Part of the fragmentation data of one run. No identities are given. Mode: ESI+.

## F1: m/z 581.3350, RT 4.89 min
| 133.084 | 100 |
| 89.058 | 68 |
| 177.109 | 47 |
| 124.079 | 24 |
| 102.066 | 22 |
| 87.043 | 14 |
| 166.086 | 11 |
| 221.134 | 10 |
| 146.092 | 10 |
| 144.075 | 9 |
| 155.096 | 9 |
| 111.041 | 9 |
| 73.027 | 8 |
| 134.087 | 8 |
| 525.277 | 8 |
| 175.093 | 7 |
| 80.054 | 6 |
| 481.252 | 6 |
| 188.099 | 6 |
| 131.067 | 5 |
| 137.057 | 5 |
| 199.123 | 5 |
| 201.106 | 5 |
| 168.104 | 5 |
| 349.177 | 4 |
| 437.225 | 4 |

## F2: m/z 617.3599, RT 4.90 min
| 133.083 | 100 |
| 89.058 | 63 |
| 177.109 | 49 |
| 144.075 | 24 |
| 87.042 | 19 |
| 102.066 | 16 |
| 124.078 | 14 |
| 166.087 | 14 |
| 221.135 | 12 |
| 155.068 | 12 |
| 539.990 | 11 |
| 99.042 | 10 |
| 146.091 | 10 |
| 155.096 | 9 |
| 175.093 | 9 |
| 73.027 | 9 |
| 111.041 | 9 |
| 122.062 | 8 |
| 131.068 | 8 |
| 188.100 | 7 |
| 113.058 | 7 |
| 569.302 | 6 |
| 80.053 | 6 |
| 613.325 | 5 |
| 134.086 | 5 |
| 210.113 | 5 |
| 117.090 | 5 |
| 178.113 | 5 |
| 393.201 | 5 |
| 83.048 | 4 |
| 437.224 | 4 |
| 243.118 | 4 |
| 147.035 | 4 |
| 199.123 | 4 |

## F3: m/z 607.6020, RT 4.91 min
| 133.083 | 100 |
| 89.058 | 61 |
| 177.109 | 41 |
| 87.042 | 20 |
| 102.065 | 17 |
| 144.075 | 16 |
| 124.079 | 16 |
| 221.134 | 14 |
| 166.088 | 12 |
| 155.097 | 10 |
| 111.042 | 9 |
| 155.067 | 9 |
| 146.091 | 8 |
| 122.062 | 8 |
| 131.068 | 8 |
| 99.042 | 7 |
| 188.102 | 7 |
| 134.088 | 6 |
| 73.026 | 6 |
| 481.252 | 6 |
| 199.121 | 5 |
| 569.300 | 5 |
| 80.052 | 5 |
| 90.061 | 5 |
| 437.225 | 5 |
| 175.094 | 4 |
| 113.057 | 4 |
| 210.112 | 4 |

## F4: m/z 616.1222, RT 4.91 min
| 133.083 | 100 |
| 89.058 | 64 |
| 177.109 | 45 |
| 144.075 | 24 |
| 102.066 | 22 |
| 124.079 | 21 |
| 87.043 | 17 |
| 166.087 | 14 |
| 111.042 | 12 |
| 221.134 | 12 |
| 122.063 | 11 |
| 80.053 | 10 |
| 155.068 | 10 |
| 73.027 | 10 |
| 99.042 | 10 |
| 146.092 | 10 |
| 131.068 | 9 |
| 155.098 | 8 |
| 613.325 | 8 |
| 175.093 | 8 |
| 134.087 | 7 |
| 100.050 | 7 |
| 188.101 | 6 |
| 113.059 | 6 |
| 569.298 | 6 |
| 69.032 | 5 |
| 229.138 | 5 |
| 137.058 | 5 |
| 83.048 | 4 |
| 219.116 | 4 |
| 117.089 | 4 |
| 199.093 | 4 |
| 178.111 | 4 |
| 243.117 | 4 |
| 210.112 | 4 |

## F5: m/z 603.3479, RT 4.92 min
| 133.083 | 100 |
| 89.058 | 58 |
| 177.109 | 46 |
| 102.066 | 26 |
| 87.042 | 22 |
| 124.079 | 20 |
| 144.075 | 14 |
| 80.053 | 14 |
| 146.091 | 12 |
| 221.134 | 12 |
| 166.088 | 10 |
| 155.097 | 10 |
| 73.028 | 8 |
| 134.087 | 8 |
| 131.068 | 7 |
| 175.091 | 7 |
| 155.066 | 6 |
| 99.042 | 6 |
| 111.044 | 6 |
| 188.100 | 5 |
| 199.123 | 5 |
| 168.104 | 5 |
| 113.056 | 5 |
| 481.253 | 4 |
| 210.114 | 4 |
| 122.062 | 4 |
| 137.060 | 4 |
| 199.093 | 4 |

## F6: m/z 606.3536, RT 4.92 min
| 133.083 | 100 |
| 89.058 | 66 |
| 177.109 | 42 |
| 124.078 | 30 |
| 102.066 | 23 |
| 144.075 | 21 |
| 221.133 | 16 |
| 87.042 | 15 |
| 166.088 | 15 |
| 155.096 | 11 |
| 146.091 | 10 |
| 131.070 | 9 |
| 73.027 | 9 |
| 155.068 | 8 |
| 175.092 | 7 |
| 80.052 | 7 |
| 188.099 | 7 |
| 111.042 | 6 |
| 134.086 | 6 |
| 525.273 | 6 |
| 122.063 | 6 |
| 569.297 | 5 |
| 199.124 | 5 |
| 210.115 | 5 |
| 481.250 | 5 |
| 113.056 | 5 |
| 178.114 | 4 |

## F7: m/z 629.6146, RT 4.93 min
| 133.083 | 100 |
| 89.058 | 71 |
| 177.109 | 51 |
| 87.043 | 22 |
| 124.079 | 22 |
| 144.075 | 22 |
| 221.135 | 15 |
| 102.066 | 13 |
| 99.042 | 13 |
| 111.042 | 12 |
| 155.096 | 11 |
| 166.089 | 10 |
| 146.091 | 9 |
| 155.067 | 9 |
| 80.053 | 8 |
| 73.026 | 8 |
| 122.062 | 7 |
| 113.058 | 6 |
| 437.222 | 6 |
| 525.274 | 6 |
| 199.123 | 5 |
| 175.094 | 5 |
| 129.052 | 5 |
| 188.101 | 5 |
| 199.092 | 5 |
| 69.032 | 5 |
| 131.067 | 5 |
| 100.050 | 5 |
| 90.061 | 4 |
| 117.089 | 4 |

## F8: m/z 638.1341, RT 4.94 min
| 133.083 | 100 |
| 89.058 | 50 |
| 177.109 | 43 |
| 87.041 | 21 |
| 144.075 | 18 |
| 124.078 | 18 |
| 166.088 | 15 |
| 102.065 | 14 |
| 155.096 | 13 |
| 221.134 | 12 |
| 111.042 | 10 |
| 146.093 | 9 |
| 131.066 | 8 |
| 188.099 | 8 |
| 99.041 | 8 |
| 155.067 | 7 |
| 137.056 | 7 |
| 73.028 | 7 |
| 134.087 | 7 |
| 175.094 | 6 |
| 122.062 | 6 |
| 117.088 | 6 |
| 80.052 | 5 |
| 232.126 | 5 |
| 265.160 | 5 |
| 199.120 | 5 |
| 113.058 | 4 |

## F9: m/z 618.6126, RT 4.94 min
| 133.083 | 100 |
| 89.058 | 77 |
| 177.108 | 56 |
| 539.994 | 39 |
| 124.079 | 26 |
| 144.075 | 16 |
| 73.027 | 15 |
| 102.065 | 15 |
| 87.042 | 15 |
| 166.087 | 14 |
| 221.133 | 13 |
| 558.006 | 13 |
| 229.140 | 12 |
| 146.092 | 12 |
| 122.061 | 10 |
| 477.978 | 10 |
| 525.274 | 8 |
| 455.976 | 8 |
| 131.067 | 8 |
| 111.039 | 8 |
| 155.097 | 8 |
| 134.087 | 7 |
| 475.982 | 7 |
| 115.074 | 7 |
| 99.041 | 7 |
| 199.121 | 6 |
| 413.969 | 6 |
| 178.114 | 6 |
| 175.086 | 6 |
| 80.052 | 6 |
| 613.325 | 6 |
| 188.102 | 6 |
| 113.057 | 5 |
| 111.069 | 5 |
| 199.092 | 5 |
| 69.033 | 5 |

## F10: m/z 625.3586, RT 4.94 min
| 622.012 | 100 |
| 133.083 | 29 |
| 623.016 | 24 |
| 89.058 | 18 |
| 539.991 | 11 |
| 177.109 | 11 |
| 87.043 | 5 |
| 558.002 | 5 |
| 124.078 | 5 |
| 477.979 | 5 |
| 102.066 | 4 |

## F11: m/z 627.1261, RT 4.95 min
| 133.083 | 100 |
| 177.109 | 55 |
| 89.058 | 55 |
| 124.079 | 20 |
| 87.041 | 18 |
| 624.017 | 15 |
| 144.075 | 13 |
| 80.053 | 10 |
| 221.134 | 10 |
| 102.065 | 10 |
| 155.096 | 8 |
| 166.088 | 8 |
| 146.089 | 8 |
| 168.105 | 7 |
| 134.087 | 7 |
| 155.069 | 7 |
| 137.055 | 7 |
| 111.042 | 7 |
| 99.042 | 6 |
| 131.056 | 6 |
| 129.053 | 5 |
| 117.091 | 5 |
| 525.278 | 4 |
| 569.296 | 4 |
| 73.026 | 4 |
| 125.056 | 4 |

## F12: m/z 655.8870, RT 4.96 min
| 133.084 | 100 |
| 89.057 | 73 |
| 177.109 | 47 |
| 102.064 | 20 |
| 124.078 | 17 |
| 87.043 | 16 |
| 221.134 | 12 |
| 131.066 | 12 |
| 111.041 | 10 |
| 144.077 | 9 |
| 146.088 | 8 |
| 188.098 | 8 |
| 80.054 | 7 |
| 166.088 | 7 |
| 122.062 | 7 |
| 175.091 | 6 |
| 155.070 | 6 |
| 73.027 | 5 |
| 134.090 | 5 |
| 99.043 | 5 |
| 525.279 | 5 |
| 159.104 | 5 |
| 481.261 | 4 |
| 287.138 | 4 |
| 653.315 | 4 |
| 229.134 | 4 |

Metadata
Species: Leptospira
Acquired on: maXis
Study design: Leptospira were grown in two media, EMJH and a minimal medium (MM), and extracted at different culture volumes to optimize extraction. Metabolite profiles are compared across media and volumes, with blank injections as controls.
Sample: method: C18 RP-UHPLC, maXis Impact, positive mode; extract: 20 mL culture volume extracted; medium: minimal medium (MM)
Tags: seed grants, leptospira
MassIVE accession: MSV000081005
